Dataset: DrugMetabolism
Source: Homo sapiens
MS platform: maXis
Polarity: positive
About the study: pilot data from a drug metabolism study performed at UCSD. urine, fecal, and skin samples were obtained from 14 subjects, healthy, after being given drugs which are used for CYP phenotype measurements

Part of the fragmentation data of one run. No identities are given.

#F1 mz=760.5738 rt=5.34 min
strong (>30%): 184.074 760.578
medium (5-30%): 758.576
weak (<5%): 185.075 441.093 256.818 426.293 433.778

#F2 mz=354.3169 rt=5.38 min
strong (>30%): 331.304 354.321 313.293
medium (5-30%): 332.311 77.006 117.073 131.089 295.283 93.038 314.293 114.074 149.097 95.012 113.077 253.292 130.073 195.174 279.166 133.100 332.108 111.056 111.114

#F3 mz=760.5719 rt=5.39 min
strong (>30%): 184.074
medium (5-30%): 185.079
weak (<5%): 729.042 507.130 381.189 606.601 535.161 305.252 428.065 675.368 304.991 692.340

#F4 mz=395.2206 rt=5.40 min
strong (>30%): 331.177 349.189 367.201 313.166 369.194 158.996 185.012 333.174 189.014 353.284
medium (5-30%): 368.206 174.995 372.206 350.191 355.188 373.211 315.164 173.016 314.174 257.104 289.132 351.188

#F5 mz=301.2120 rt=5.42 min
strong (>30%): 301.211
medium (5-30%): 258.249
weak (<5%): 240.238 109.103 259.254 86.103 151.147 83.084 282.260 264.241 123.116 276.260 199.965 215.857 125.965

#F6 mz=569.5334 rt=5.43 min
strong (>30%): 569.534
medium (5-30%): 551.522
weak (<5%): 566.569 313.288 552.543 565.578 317.259 553.523 282.278 567.364 90.983 505.400 516.274 191.146 327.325 329.338 284.970 486.062 237.069 401.142 262.914 269.133

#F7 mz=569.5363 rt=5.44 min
strong (>30%): 569.532
weak (<5%): 567.284 284.297 184.890 552.520 285.240 296.905 547.104 198.181 282.279 483.263 145.026 117.037 196.911 312.294 455.199 328.988 310.191 331.310 339.139 312.916 566.561

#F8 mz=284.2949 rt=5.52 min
strong (>30%): 284.297
medium (5-30%): 220.866 262.129 261.893 129.127 263.890 118.968 197.140 168.146 240.875 200.872 202.874 243.878 194.868 158.126 215.887 261.864

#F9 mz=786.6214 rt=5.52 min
strong (>30%): 184.074
weak (<5%): 186.080 185.078

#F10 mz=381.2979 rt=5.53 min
strong (>30%): 381.299
weak (<5%): 379.175 379.797 124.088 119.960 314.324 197.079 379.256 317.015 184.071 379.355 339.173 321.319 253.105 305.010 340.357 379.149

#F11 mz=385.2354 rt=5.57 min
strong (>30%): 385.235
medium (5-30%): 383.291 338.354 129.933 207.215 171.014 207.141 99.078 125.018 240.228 315.197 383.336
weak (<5%): 244.180

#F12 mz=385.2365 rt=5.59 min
strong (>30%): 385.239
medium (5-30%): 339.351 173.002 381.214 383.313 352.850 279.175 169.048 305.137

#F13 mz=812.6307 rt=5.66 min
strong (>30%): 184.074
medium (5-30%): 185.077 809.587 808.577
weak (<5%): 810.601 108.868

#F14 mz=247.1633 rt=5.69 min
strong (>30%): 124.086
medium (5-30%): 206.140 235.911 125.091 150.959 165.115 194.873 222.154 185.132 148.086 214.891 207.142 223.898 164.912
weak (<5%): 164.971 221.155

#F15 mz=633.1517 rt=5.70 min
strong (>30%): 633.151
medium (5-30%): 357.065 371.100 355.070 191.904
weak (<5%): 356.076 284.812 515.379 166.047 431.069 140.003 189.003 549.145 124.112 298.075 630.551 268.005 285.011 342.021 429.101 483.576 80.945

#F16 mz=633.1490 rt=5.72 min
strong (>30%): 633.149
medium (5-30%): 373.099 223.063
weak (<5%): 357.066 447.108 629.550 448.120 630.243 372.078 268.010 402.326 564.087 374.119 284.042 333.202 175.957 371.086 374.047 427.241 432.083 281.058 317.096

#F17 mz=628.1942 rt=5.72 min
strong (>30%): 371.103 355.072 223.064 356.069 285.010
medium (5-30%): 372.100 266.997 225.040 429.096 357.065 282.053 445.129 121.067 341.025 586.318 187.051 298.083 299.074 368.137 281.050 296.804 286.007

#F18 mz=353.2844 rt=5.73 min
strong (>30%): 353.283
medium (5-30%): 331.306 351.230 101.042 121.065 230.139 349.320
weak (<5%): 332.270 351.122 310.306 298.263 165.165 82.946 138.053 218.865 233.863 265.215 113.079 153.049 182.086 193.077 241.089

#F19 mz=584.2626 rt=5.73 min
strong (>30%): 299.140
medium (5-30%): 584.264 286.131 300.143 297.123 287.134
weak (<5%): 301.146 271.143

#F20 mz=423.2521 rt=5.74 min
strong (>30%): 377.219 359.210 397.226 400.235 341.204 379.215
medium (5-30%): 361.207 421.238 199.003 185.010 395.232 173.014 175.003 187.028 343.194 360.219 171.033 382.209 396.241 158.999 184.984 172.984

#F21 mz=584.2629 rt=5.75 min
strong (>30%): 299.140 584.262
medium (5-30%): 300.143 286.132 297.124
weak (<5%): 582.249 287.136

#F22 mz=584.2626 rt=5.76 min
strong (>30%): 299.140 584.264
medium (5-30%): 286.132 300.143 297.124
weak (<5%): 582.246 287.136

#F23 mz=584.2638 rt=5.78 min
strong (>30%): 299.140 584.263
medium (5-30%): 300.143 286.132 287.135 297.122
weak (<5%): 582.243

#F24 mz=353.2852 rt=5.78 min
strong (>30%): 331.307 351.245 195.065 153.056 334.310 230.142 75.023 309.104
medium (5-30%): 155.080 269.169

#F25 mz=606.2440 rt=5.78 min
strong (>30%): 606.246 309.122 321.123
medium (5-30%): 277.130 310.131 311.129 604.247 322.132 275.116 307.103 319.102 308.110 323.133
weak (<5%): 603.539 603.387 323.096 487.219 264.116 278.138 329.252 534.206 323.238

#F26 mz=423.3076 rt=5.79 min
strong (>30%): 423.309 395.230 359.216 341.198 377.218 361.201 378.221 189.008
medium (5-30%): 379.211 343.196 360.225 421.239 199.001 203.039 400.240 191.001 185.010 178.994 155.036 421.180 271.123 257.096

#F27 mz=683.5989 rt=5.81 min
strong (>30%): 353.287
medium (5-30%): 354.289 641.192 284.814 351.287
weak (<5%): 681.376 661.498 584.161 645.190 302.204 355.278 400.233 417.200 137.098 229.004 232.139 542.148 633.253 300.144 311.753 523.282 612.483

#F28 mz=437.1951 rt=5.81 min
strong (>30%): 437.196
medium (5-30%): 151.080 197.017 331.256 133.011 195.001 398.835
weak (<5%): 189.073 268.302 225.051 282.178 137.134 184.888 199.006 362.256 327.979 420.187 209.094 374.717 403.992 339.176 265.113

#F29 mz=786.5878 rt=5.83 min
strong (>30%): 184.074 786.599
medium (5-30%): 185.077
weak (<5%): 124.999 783.582 186.078 784.572 123.061

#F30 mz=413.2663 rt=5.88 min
strong (>30%): 413.271
medium (5-30%): 151.151 240.855 90.975 229.008 235.147 305.069 279.907 275.062 301.138 341.290 75.036 217.030 243.886 373.742 388.283 411.304

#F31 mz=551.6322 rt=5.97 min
strong (>30%): 551.633
medium (5-30%): 447.089 510.951 355.215 327.202 416.706 191.900 494.811 448.713 489.305 438.306 185.018 190.902 339.178 243.208 195.961 384.129 550.016 362.210 259.214 255.201 386.874

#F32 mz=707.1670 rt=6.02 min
strong (>30%): 707.170
medium (5-30%): 373.102
weak (<5%): 447.122 356.074 299.076 297.092 371.096 184.071 355.075 253.253 281.052 357.060 445.121 703.203 372.107 705.391 238.878 223.062 430.084 149.047 341.015 612.197

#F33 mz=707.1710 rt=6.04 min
strong (>30%): 707.167
weak (<5%): 371.100 429.086 299.077 298.084 374.098 224.065 357.066 167.055 355.072 379.965 373.108 356.071 375.088 285.007 357.094 149.045 447.126 206.875 446.125 283.053 358.748

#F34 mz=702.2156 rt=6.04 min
strong (>30%): 355.070 429.090 371.099 223.066 445.122 225.043 359.031 281.050 357.062 430.099
medium (5-30%): 356.069 286.006 372.104 285.010 299.054 373.101 199.078 190.973 297.077 446.135 341.021 169.081

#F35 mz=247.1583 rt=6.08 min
strong (>30%): 124.087
medium (5-30%): 125.089 165.113 148.085 124.112 80.946 235.891
weak (<5%): 107.060

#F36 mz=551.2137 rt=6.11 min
strong (>30%): 548.432 548.817 282.283 296.259 350.940 548.398 299.349 86.061 372.179 124.045 549.354 322.872 197.025 298.354 383.894 401.201 408.016 280.807 510.984 131.070 515.404 548.703

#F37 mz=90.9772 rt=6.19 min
strong (>30%): 78.999 88.003
medium (5-30%): 89.001 83.996

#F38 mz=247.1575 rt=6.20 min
strong (>30%): 124.087
medium (5-30%): 80.947 189.127 230.888 240.881 90.977 165.115 207.144 149.091 125.092 83.059
weak (<5%): 206.140

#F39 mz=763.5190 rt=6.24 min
strong (>30%): 101.071 184.075
medium (5-30%): 760.574 761.581 352.800 545.871 760.622 284.824 761.630 499.179 760.985 258.818 337.201 192.912 500.777 439.202 651.073 760.366 426.967 560.674 738.882 118.965

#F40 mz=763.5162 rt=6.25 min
strong (>30%): 101.071 184.074
medium (5-30%): 761.587 760.581 102.074 100.110 664.451 330.160 340.951 197.087 517.176 295.118
weak (<5%): 297.914 385.283 436.810 540.254 190.900 250.915 442.289 121.096 402.230 436.866

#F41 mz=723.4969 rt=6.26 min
strong (>30%): 685.437
medium (5-30%): 686.441 663.459
weak (<5%): 687.435 664.458 551.327 607.392

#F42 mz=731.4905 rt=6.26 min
strong (>30%): 687.445 686.442 688.446
medium (5-30%): 184.072 340.199 80.946 717.484 686.380 266.069 330.793 684.655 564.886 589.293 402.727 200.955 397.822 191.022 685.446 600.884 649.155 562.315 583.387

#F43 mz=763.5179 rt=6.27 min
strong (>30%): 101.071
medium (5-30%): 184.073 760.590 761.596 139.112 457.217 102.072 124.089
weak (<5%): 679.417 275.199 714.621 256.830 530.660 761.489 604.525 226.951 371.158 420.767 202.039 225.102 370.356 535.702

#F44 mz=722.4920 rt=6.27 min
strong (>30%): 685.436 686.438
medium (5-30%): 663.454 607.393 664.454 495.263 551.326
weak (<5%): 608.396 687.438

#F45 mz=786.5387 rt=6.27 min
strong (>30%): 184.074 124.086
medium (5-30%): 663.441 783.569 123.092 185.079 495.273 664.459 284.817 607.403 506.363 766.476 203.030 345.122 265.891 80.948 186.087 390.913 784.587 248.162 550.276
weak (<5%): 426.729

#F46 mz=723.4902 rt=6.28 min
strong (>30%): 685.436 686.439
medium (5-30%): 663.453 551.326 687.447
weak (<5%): 607.399 664.467

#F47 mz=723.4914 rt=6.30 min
strong (>30%): 685.437
medium (5-30%): 686.441 663.456 607.397 664.460
weak (<5%): 687.438 608.386 551.332

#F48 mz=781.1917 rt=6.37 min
strong (>30%): 781.186
medium (5-30%): 355.075 184.077 373.103 430.091 372.101 356.071 431.080 167.061 357.061 342.017 299.073 371.095 504.110 223.062 604.596 355.042 285.015 210.901 445.113 148.066 224.004

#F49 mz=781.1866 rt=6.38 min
strong (>30%): 781.187
medium (5-30%): 184.072 372.105 373.097 371.109 356.070
weak (<5%): 299.059 355.069 357.067 267.997 281.047 445.119 358.073 301.055 446.124 429.097 777.223 223.067 359.024 240.106 505.105 431.090

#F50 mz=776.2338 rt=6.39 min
strong (>30%): 355.068 371.103 372.104 429.089 445.121 356.069
medium (5-30%): 223.062 359.030 430.094 299.064 285.009 357.071 300.064 503.107 446.115 266.998 361.024 298.081 373.100 447.121 225.042 519.145

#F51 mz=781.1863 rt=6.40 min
strong (>30%): 781.187
medium (5-30%): 223.065 373.105 124.088 355.074 371.104 184.075 356.071 372.100
weak (<5%): 357.061 297.079 521.145 743.192 341.018 663.443 505.106 447.111 249.067 397.870 159.029 732.695 778.764

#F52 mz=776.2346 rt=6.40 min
strong (>30%): 371.103 355.069 223.064 445.123 429.093
medium (5-30%): 299.066 184.076 359.027 341.023 267.000 281.051 356.074 503.120 430.092 298.083 741.184 373.091 268.988 285.008 301.054 358.070 167.055

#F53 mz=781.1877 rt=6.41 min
strong (>30%): 781.189
medium (5-30%): 184.073 373.100 446.119 371.103 225.059 430.096 372.106 445.127 299.063 355.071 429.102 124.086 226.950 356.075 357.064 223.070
weak (<5%): 357.093 286.012 226.043 216.925 613.983

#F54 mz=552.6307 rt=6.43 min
strong (>30%): 550.627
medium (5-30%): 552.638 317.024
weak (<5%): 335.836 296.282 184.887 281.288 218.856 354.862 245.955 329.224 208.143 220.870 543.280 550.296 149.094 297.265

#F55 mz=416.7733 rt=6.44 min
strong (>30%): 80.948
medium (5-30%): 190.902 82.945 415.185 261.047 247.882 208.891 119.075 222.974 245.078 188.985 390.696 414.292

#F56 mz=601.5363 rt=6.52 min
strong (>30%): 601.529
medium (5-30%): 598.613 247.134 264.858 406.325 570.074 117.956 190.098 599.541 256.160 265.072 327.233 599.265 174.050 182.869 287.086 360.757 400.042 414.354 503.287 518.970 413.171

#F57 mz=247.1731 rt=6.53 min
strong (>30%): 124.087
medium (5-30%): 125.091 206.145 181.980 183.827 149.963 202.996
weak (<5%): 208.221 148.085 80.946

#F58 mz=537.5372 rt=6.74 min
strong (>30%): 282.280 299.303 537.541
medium (5-30%): 190.906 283.281 284.260 297.160 334.673 471.794 367.220 454.802 479.989 245.948 157.089 206.897 125.083 339.031 398.810 199.925 535.311 256.270 267.891

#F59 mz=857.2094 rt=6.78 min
strong (>30%): 855.207 857.199
medium (5-30%): 187.998 506.104 518.706 355.061 371.105 207.029 357.059 429.090 468.031 374.107 303.014 373.115 375.043 196.869 587.457 307.149 372.092 550.978 522.971 208.030

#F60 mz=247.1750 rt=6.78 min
strong (>30%): 124.087
medium (5-30%): 125.096 235.894 148.086 80.952 165.111 107.968 206.141 124.066 217.884

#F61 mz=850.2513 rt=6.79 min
strong (>30%): 371.102 355.071 445.120 356.072
medium (5-30%): 372.103 297.091 373.103 299.066 223.065 357.065 446.115 429.097 281.054 285.019 816.221 300.065 503.107 225.043 519.140 430.103 341.017 359.026

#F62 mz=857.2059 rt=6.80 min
strong (>30%): 855.210 857.205 374.103
medium (5-30%): 373.100 449.115 243.956 386.737 448.110 282.056 321.239 356.066 820.245 299.059 505.110 358.055 119.010 818.227 82.945 301.046 355.063 853.847 287.151

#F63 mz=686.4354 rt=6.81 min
strong (>30%): 686.438
medium (5-30%): 190.903 523.038 520.850 565.857 284.816 519.027 518.980 643.003 339.796 515.073 446.723 642.541 256.826 456.846 378.904 501.115 670.528 353.266 487.026 542.368 649.157
